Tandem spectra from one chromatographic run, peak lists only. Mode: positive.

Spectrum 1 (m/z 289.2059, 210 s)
data = [(110.059,50),(111.067,54),(123.066,261),(187.101,68),(201.112,114),(202.120,77),(217.108,76),(229.108,225),(230.115,468),(232.091,54),(233.104,259),(245.103,485),(246.106,100),(247.117,170),(257.104,449),(258.106,68),(259.081,84),(261.098,1000),(262.102,149),(275.114,643),(276.118,100),(289.207,177)]

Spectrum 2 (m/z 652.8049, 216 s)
data = [(129.102,327),(130.088,101),(130.108,94),(147.112,65),(185.093,58),(209.090,61),(213.084,73),(226.119,128),(243.139,59),(244.128,90),(258.144,63),(276.154,115),(291.139,101),(344.126,72),(389.239,70),(415.163,80),(498.204,61),(516.208,99),(544.216,186),(545.195,94),(546.205,86),(652.804,1000)]

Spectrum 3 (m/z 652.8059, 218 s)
data = [(129.103,351),(130.085,70),(130.106,48),(147.111,113),(213.089,79),(226.118,191),(244.128,121),(258.147,151),(276.152,78),(291.140,48),(337.149,62),(344.122,73),(345.140,73),(355.160,59),(379.158,55),(389.243,57),(415.163,114),(544.208,198),(589.315,51),(629.277,55),(649.316,75),(652.805,1000)]

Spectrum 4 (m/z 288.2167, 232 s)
data = [(158.118,92),(158.153,55),(165.117,60),(288.215,1000)]

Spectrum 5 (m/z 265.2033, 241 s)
data = [(100.079,15),(107.087,13),(149.094,15),(161.131,13),(171.114,18),(173.133,17),(176.144,16),(187.151,17),(198.156,122),(205.162,15),(206.171,38),(207.161,66),(208.170,15),(214.168,21),(215.174,19),(235.174,129),(236.176,16),(244.179,427),(245.180,24),(256.197,36),(265.203,1000)]

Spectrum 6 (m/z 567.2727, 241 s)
data = [(102.055,32),(129.102,259),(147.111,36),(209.092,34),(213.087,75),(215.137,35),(226.118,120),(240.134,79),(244.127,66),(262.138,34),(344.127,45),(409.207,63),(537.306,44),(565.602,1000)]

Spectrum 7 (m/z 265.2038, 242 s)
data = [(112.111,13),(119.085,13),(126.093,13),(147.115,12),(173.133,13),(198.156,117),(205.163,19),(206.171,42),(207.160,61),(214.170,21),(215.177,15),(235.175,88),(244.179,372),(245.183,39),(256.197,26),(265.204,1000)]

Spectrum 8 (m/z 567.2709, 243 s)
data = [(129.103,241),(130.049,39),(130.104,34),(147.113,70),(173.090,51),(184.109,35),(185.094,48),(213.088,125),(215.139,68),(226.119,99),(240.134,137),(243.131,38),(244.129,48),(262.138,89),(344.128,73),(409.206,98),(410.213,65),(411.186,35),(537.302,55),(559.930,48),(565.604,1000),(567.276,52)]

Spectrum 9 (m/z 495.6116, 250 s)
data = [(130.064,237),(146.061,64),(159.090,427),(160.097,70),(187.080,85),(188.070,428),(189.074,82),(201.102,541),(202.105,95),(205.097,149),(206.099,44),(229.096,193),(247.108,1000),(248.111,197),(249.118,90)]

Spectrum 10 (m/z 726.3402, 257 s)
data = [(129.103,381),(130.101,66),(166.086,46),(226.117,104),(240.135,104),(244.133,56),(277.156,48),(294.179,144),(314.169,47),(344.129,42),(355.163,55),(415.161,45),(447.159,45),(544.207,78),(545.208,51),(546.213,56),(585.256,45),(640.268,57),(658.293,51),(672.305,56),(716.294,46),(726.340,1000)]

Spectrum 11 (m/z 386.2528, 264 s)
data = [(158.120,101),(386.252,1000)]

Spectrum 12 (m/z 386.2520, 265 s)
data = [(116.109,72),(158.116,127),(386.251,1000)]

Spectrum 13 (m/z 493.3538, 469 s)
data = [(104.107,95),(124.998,40),(184.074,1000),(258.108,34),(313.275,80),(478.327,52),(479.339,31),(484.836,42),(485.331,50)]

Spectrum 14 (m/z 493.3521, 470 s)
data = [(104.108,199),(125.000,45),(184.075,1000),(313.274,66),(478.329,74)]

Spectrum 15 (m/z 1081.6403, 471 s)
data = [(104.108,121),(459.247,167),(518.323,1000),(519.327,270),(520.326,70),(599.431,43),(933.538,65),(1013.656,264),(1014.646,138),(1015.642,65),(1081.639,268)]

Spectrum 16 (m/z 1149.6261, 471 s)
data = [(104.108,180),(459.249,151),(510.341,54),(518.322,1000),(519.323,218),(520.320,132),(932.556,49),(1013.651,250),(1014.653,190),(1081.653,47),(1082.649,61),(1149.622,449)]

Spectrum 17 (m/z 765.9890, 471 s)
data = [(104.107,194),(313.273,49),(459.248,398),(460.251,120),(461.245,32),(518.323,1000),(519.326,261),(520.328,89),(763.472,50),(763.981,41)]

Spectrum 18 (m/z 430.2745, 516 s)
data = [(325.333,69),(430.276,1000)]

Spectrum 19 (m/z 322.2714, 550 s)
data = [(184.204,152),(186.220,1000),(322.274,198)]

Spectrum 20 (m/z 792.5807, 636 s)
data = [(146.981,113),(184.074,1000),(185.078,70),(605.546,107),(606.549,43),(613.520,30),(788.613,48),(789.620,62),(790.560,45),(790.615,54),(792.589,75)]

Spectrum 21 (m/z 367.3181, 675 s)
data = [(309.282,73),(365.307,50),(367.318,1000)]

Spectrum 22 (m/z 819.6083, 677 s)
data = [(124.998,80),(146.981,416),(169.199,107),(184.073,1000),(185.076,211),(632.561,94),(635.537,191),(637.483,438),(638.474,225),(639.488,187),(759.525,248),(760.521,86),(761.471,111),(816.596,138),(816.664,95),(817.565,104),(817.704,103),(819.611,712)]

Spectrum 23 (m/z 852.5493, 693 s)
data = [(146.981,65),(184.073,1000),(185.077,77),(507.508,58),(514.903,51),(573.486,140),(848.655,77),(849.642,65),(850.656,58),(852.552,233)]

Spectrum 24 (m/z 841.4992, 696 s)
data = [(120.967,73),(184.074,1000),(195.003,95),(337.273,191),(338.281,194),(361.275,368),(362.274,253),(385.271,124),(386.276,116),(387.283,104),(413.265,178),(414.272,105),(451.372,189),(457.230,160),(458.233,98),(463.220,88),(481.231,422),(487.211,79),(505.228,186),(838.626,389),(839.632,217),(841.497,808)]

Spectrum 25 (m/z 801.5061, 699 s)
data = [(146.982,76),(184.073,1000),(185.076,120),(186.079,51),(337.280,65),(361.275,37),(387.286,42),(746.591,53),(768.593,63),(797.616,64),(798.529,34),(798.568,37),(798.628,107),(799.595,54),(799.661,115)]

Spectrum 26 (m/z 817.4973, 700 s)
data = [(120.966,70),(124.998,53),(146.982,43),(184.073,1000),(185.076,98),(195.004,51),(337.274,269),(338.278,187),(339.283,54),(361.271,123),(362.277,103),(383.255,45),(401.262,46),(457.233,147),(463.225,47),(481.232,258),(482.234,72),(813.622,44),(813.684,137),(814.690,142),(815.691,71),(817.499,381)]

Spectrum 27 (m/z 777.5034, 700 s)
data = [(104.109,33),(124.998,61),(146.982,34),(184.074,1000),(185.075,63),(337.273,109),(361.271,37),(715.451,32),(774.503,34),(774.610,254),(775.511,35),(775.604,109)]

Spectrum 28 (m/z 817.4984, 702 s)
data = [(125.000,48),(184.074,1000),(185.077,109),(195.006,54),(337.274,291),(338.277,167),(339.284,95),(361.276,129),(362.277,76),(363.284,67),(381.241,43),(439.217,43),(457.235,226),(463.228,57),(479.219,43),(481.233,188),(482.236,66),(813.681,114),(814.681,176),(815.482,49),(815.693,79),(817.499,378)]

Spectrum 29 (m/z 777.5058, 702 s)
data = [(146.983,47),(184.074,1000),(185.077,164),(186.077,37),(337.271,91),(338.277,47),(361.275,42),(759.491,37),(773.625,36),(774.609,249),(775.509,41),(775.607,147)]

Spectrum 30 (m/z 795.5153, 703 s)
data = [(95.085,81),(107.084,34),(120.967,47),(125.002,35),(135.114,36),(146.982,115),(184.074,1000),(185.075,56),(195.004,59),(337.274,304),(338.276,95),(339.288,100),(359.253,85),(361.270,90),(439.233,45),(457.233,185),(458.242,60),(459.232,33),(606.542,35),(759.500,36),(793.492,314),(795.510,47)]

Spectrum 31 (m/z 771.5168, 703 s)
data = [(146.982,74),(184.074,1000),(185.076,78),(337.272,232),(338.274,68),(768.489,34),(768.585,142),(769.594,120)]

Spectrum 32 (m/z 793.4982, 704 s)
data = [(120.969,106),(146.981,97),(184.073,809),(195.005,134),(311.262,57),(335.256,58),(336.258,69),(337.274,809),(338.276,782),(339.282,258),(340.294,77),(359.259,75),(377.264,60),(439.224,138),(457.232,716),(458.233,185),(459.254,56),(605.546,189),(606.551,67),(790.620,83),(791.484,86),(793.499,1000)]

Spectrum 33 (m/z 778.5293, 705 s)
data = [(125.001,43),(146.981,53),(184.073,1000),(185.076,89),(774.509,33),(774.608,93),(775.512,37),(775.608,174),(776.580,152),(778.535,267)]

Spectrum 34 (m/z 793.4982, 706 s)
data = [(109.103,56),(121.102,70),(125.002,91),(146.983,126),(184.074,973),(185.079,80),(195.002,150),(335.258,80),(337.273,668),(338.277,628),(339.284,228),(377.264,58),(439.219,134),(440.225,57),(455.215,130),(457.233,594),(458.239,263),(459.241,89),(605.552,154),(606.558,113),(791.484,58),(793.495,1000)]

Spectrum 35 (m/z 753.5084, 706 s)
data = [(124.998,78),(146.984,105),(184.073,1000),(185.076,130),(311.252,64),(325.273,82),(337.273,370),(338.274,176),(339.284,77),(365.266,61),(457.233,87),(735.483,96),(749.585,137),(750.497,98),(751.505,56)]

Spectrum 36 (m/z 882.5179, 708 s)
data = [(184.074,106),(265.010,66),(283.020,1000),(284.024,81),(286.983,152),(313.274,88),(314.274,56),(461.198,105),(599.504,161),(600.508,181),(601.510,220),(602.508,118),(621.481,54),(622.487,105),(625.525,79),(639.494,54),(815.486,185),(816.488,59),(879.487,95),(880.717,60),(882.514,433)]

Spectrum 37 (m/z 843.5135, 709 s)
data = [(184.074,469),(185.074,168),(337.274,463),(338.277,206),(339.288,586),(340.293,539),(341.295,206),(363.286,147),(364.284,148),(385.272,326),(386.276,376),(387.285,151),(388.291,186),(407.255,137),(457.233,146),(459.247,209),(505.230,420),(506.233,159),(507.246,317),(839.639,140),(841.492,152),(843.513,1000)]

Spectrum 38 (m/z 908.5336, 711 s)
data = [(119.083,51),(184.070,48),(265.007,45),(265.257,59),(283.019,1000),(284.022,64),(286.990,73),(301.030,62),(339.287,143),(437.202,44),(625.523,154),(626.516,203),(627.523,220),(647.490,61),(648.505,55),(649.496,47),(839.464,84),(841.509,42),(908.535,284)]

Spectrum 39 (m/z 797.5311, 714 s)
data = [(123.114,36),(125.001,53),(146.983,50),(184.073,1000),(185.076,93),(195.001,46),(313.276,34),(339.289,299),(340.291,63),(361.273,109),(362.276,59),(433.238,31),(434.237,46),(481.221,36),(793.495,85),(794.502,108),(795.501,47)]

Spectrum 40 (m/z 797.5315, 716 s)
data = [(146.981,34),(184.073,1000),(185.075,75),(195.001,44),(203.181,31),(339.288,329),(340.290,82),(361.271,176),(362.277,30),(793.507,73),(794.509,65),(794.611,55),(795.511,36),(795.606,31)]

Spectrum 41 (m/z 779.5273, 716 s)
data = [(125.000,50),(184.073,1000),(185.074,85),(186.079,37),(339.290,125),(361.272,68),(362.278,34),(776.594,47),(777.590,34),(779.538,233)]

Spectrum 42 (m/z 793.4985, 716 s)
data = [(111.116,104),(184.074,1000),(185.076,162),(195.003,265),(313.271,132),(314.276,102),(337.274,289),(338.276,97),(339.289,605),(340.294,118),(361.274,298),(362.282,92),(433.234,158),(435.191,167),(457.233,104),(463.221,164),(481.233,108),(600.508,113),(601.505,100),(605.544,229),(791.482,481),(793.495,562)]

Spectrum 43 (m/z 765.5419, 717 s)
data = [(121.101,46),(123.115,32),(184.072,124),(185.078,31),(195.003,58),(311.258,836),(312.260,262),(313.272,452),(314.276,99),(337.275,358),(338.279,76),(339.289,1000),(340.292,186),(431.214,60),(459.252,39),(573.485,135),(574.493,76),(575.497,52),(711.496,50),(712.498,52),(729.506,37)]

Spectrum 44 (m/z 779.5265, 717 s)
data = [(125.001,34),(184.073,1000),(185.077,65),(339.288,71),(340.294,39),(361.276,39)]

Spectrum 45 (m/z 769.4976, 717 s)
data = [(146.980,91),(184.073,1000),(185.074,51),(195.003,117),(311.257,164),(312.262,105),(313.271,199),(314.277,84),(337.273,173),(338.272,86),(339.287,207),(340.293,156),(341.299,54),(431.217,185),(433.230,73),(434.235,55),(441.236,68),(457.229,130),(459.249,211),(765.467,57),(767.475,71),(769.499,692)]

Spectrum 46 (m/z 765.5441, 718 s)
data = [(95.085,47),(121.102,41),(135.117,61),(184.073,186),(195.000,59),(311.258,1000),(312.262,255),(313.273,690),(314.277,166),(337.273,672),(338.275,145),(339.288,984),(340.292,298),(433.226,52),(457.230,51),(459.250,55),(573.487,110),(574.489,84),(575.505,58),(711.499,135),(712.506,44),(762.599,62)]

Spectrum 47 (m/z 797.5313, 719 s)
data = [(120.968,120),(125.002,38),(147.114,39),(184.074,1000),(185.076,31),(195.004,47),(196.005,31),(337.274,214),(338.279,80),(339.288,437),(340.290,133),(359.252,42),(361.272,214),(362.276,64),(457.234,123),(458.236,39),(459.248,130),(625.515,34),(794.513,31),(794.615,37),(795.514,365),(795.603,34)]

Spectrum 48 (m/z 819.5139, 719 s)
data = [(120.967,65),(184.074,419),(185.075,77),(195.003,283),(339.289,439),(340.293,339),(341.296,112),(361.273,306),(362.276,260),(363.284,117),(441.239,98),(459.249,321),(460.254,59),(463.220,90),(479.214,89),(481.232,247),(482.236,62),(762.512,69),(763.516,61),(815.696,67),(817.496,624),(819.513,1000)]

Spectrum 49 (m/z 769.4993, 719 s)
data = [(146.980,70),(184.073,1000),(185.080,44),(195.003,88),(311.258,169),(312.264,55),(313.272,147),(314.275,90),(315.276,45),(337.273,219),(338.274,107),(339.288,244),(340.293,106),(431.221,117),(432.214,45),(433.235,142),(457.235,82),(459.249,145),(460.247,48),(712.502,46),(767.479,47),(769.498,493)]

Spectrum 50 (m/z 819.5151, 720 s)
data = [(176.989,118),(184.074,777),(195.002,182),(339.288,567),(340.292,406),(341.294,131),(361.273,231),(362.278,179),(363.287,140),(441.241,160),(459.247,375),(460.249,144),(461.206,310),(463.220,206),(464.231,138),(479.215,156),(481.233,470),(482.238,180),(763.521,139),(815.691,118),(817.497,1000),(819.513,919)]

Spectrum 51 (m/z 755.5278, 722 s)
data = [(125.001,51),(184.074,1000),(185.076,70),(337.273,86),(339.290,57),(752.534,37)]

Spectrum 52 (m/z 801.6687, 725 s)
data = [(125.000,39),(184.074,1000),(185.076,81),(798.549,30),(799.669,43)]

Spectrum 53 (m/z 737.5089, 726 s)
data = [(124.998,50),(135.114,51),(184.073,412),(185.080,35),(186.075,54),(198.972,83),(237.216,60),(311.261,52),(313.275,35),(339.292,34),(549.487,1000),(550.489,414),(551.492,121),(597.491,41),(734.464,42),(734.569,115),(735.456,53),(735.576,68),(737.503,76)]

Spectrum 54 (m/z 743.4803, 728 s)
data = [(125.000,38),(184.074,1000),(185.076,39),(195.003,168),(549.488,36),(550.484,72),(551.490,37),(743.483,121)]

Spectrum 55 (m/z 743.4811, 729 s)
data = [(176.992,32),(184.074,1000),(185.077,37),(195.003,291),(549.487,72),(550.490,177),(551.492,90),(743.480,269)]

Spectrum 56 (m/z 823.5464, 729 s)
data = [(120.966,77),(125.007,55),(146.981,140),(184.073,1000),(195.003,241),(198.975,53),(339.288,291),(340.291,211),(363.288,125),(365.292,59),(385.286,55),(387.291,236),(433.230,72),(459.246,93),(483.242,67),(643.461,84),(647.511,56),(765.446,80),(819.514,331),(819.597,57),(820.515,226),(821.524,505)]

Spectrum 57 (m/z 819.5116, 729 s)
data = [(146.987,102),(184.073,693),(185.074,151),(195.003,475),(198.975,121),(265.246,96),(337.271,158),(339.289,1000),(340.292,318),(363.289,595),(364.292,155),(461.204,406),(462.204,127),(463.220,399),(625.512,94),(626.522,316),(627.528,229),(815.476,164),(816.488,145),(816.698,137),(817.494,497),(819.514,755)]

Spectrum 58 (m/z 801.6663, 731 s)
data = [(124.999,34),(146.982,53),(184.074,1000),(185.076,45),(339.291,73),(363.286,32),(798.623,37),(799.668,56),(801.677,32)]

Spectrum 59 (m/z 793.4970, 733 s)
data = [(146.982,79),(184.074,760),(195.003,286),(198.976,318),(313.273,122),(335.257,147),(337.273,750),(338.277,214),(339.288,1000),(340.293,312),(341.304,118),(363.288,123),(441.232,77),(457.231,137),(459.251,186),(600.505,118),(601.524,87),(605.542,157),(625.520,99),(737.512,97),(791.478,379),(793.495,366)]

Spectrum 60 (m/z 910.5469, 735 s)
data = [(137.133,40),(265.009,94),(267.269,52),(283.019,1000),(284.022,57),(285.025,53),(286.991,59),(341.306,79),(342.304,50),(443.254,40),(463.227,51),(627.534,189),(628.537,158),(629.543,193),(630.545,48),(649.520,144),(650.521,64),(841.504,48),(842.496,38),(907.527,35),(908.542,39),(910.545,479)]

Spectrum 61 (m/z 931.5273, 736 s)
data = [(268.983,81),(283.022,69),(286.991,1000),(287.988,81),(304.999,79),(485.211,58),(625.262,81),(651.541,61),(652.526,119),(653.555,397),(654.553,146),(655.577,57),(791.485,193),(792.492,76),(859.464,52),(927.442,89),(928.463,87),(931.531,621)]

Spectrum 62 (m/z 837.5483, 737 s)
data = [(146.978,88),(184.073,1000),(185.075,89),(339.290,313),(341.305,241),(385.281,197),(386.276,84),(387.288,94),(389.311,96),(577.521,135),(578.517,71),(650.518,76),(651.539,74),(652.608,73),(700.494,52),(805.543,92),(833.583,49),(835.532,80),(835.672,161)]

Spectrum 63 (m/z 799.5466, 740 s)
data = [(125.003,40),(146.981,60),(176.994,70),(184.073,1000),(185.076,148),(195.004,218),(196.008,63),(339.289,86),(342.306,39),(361.274,44),(363.291,59),(457.237,49),(459.252,61),(613.513,37),(619.471,34),(743.457,38),(795.517,342),(796.518,163),(796.622,153),(797.514,119),(797.621,134),(799.553,62)]

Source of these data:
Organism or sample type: Homo sapiens
Acquired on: maXis
Extract: ethyl acetate:methanol:water 2:2:1
Clinical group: cystic fibrosis
Material: lung tissue
Data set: Cystic Fibrosis Human lung tissue
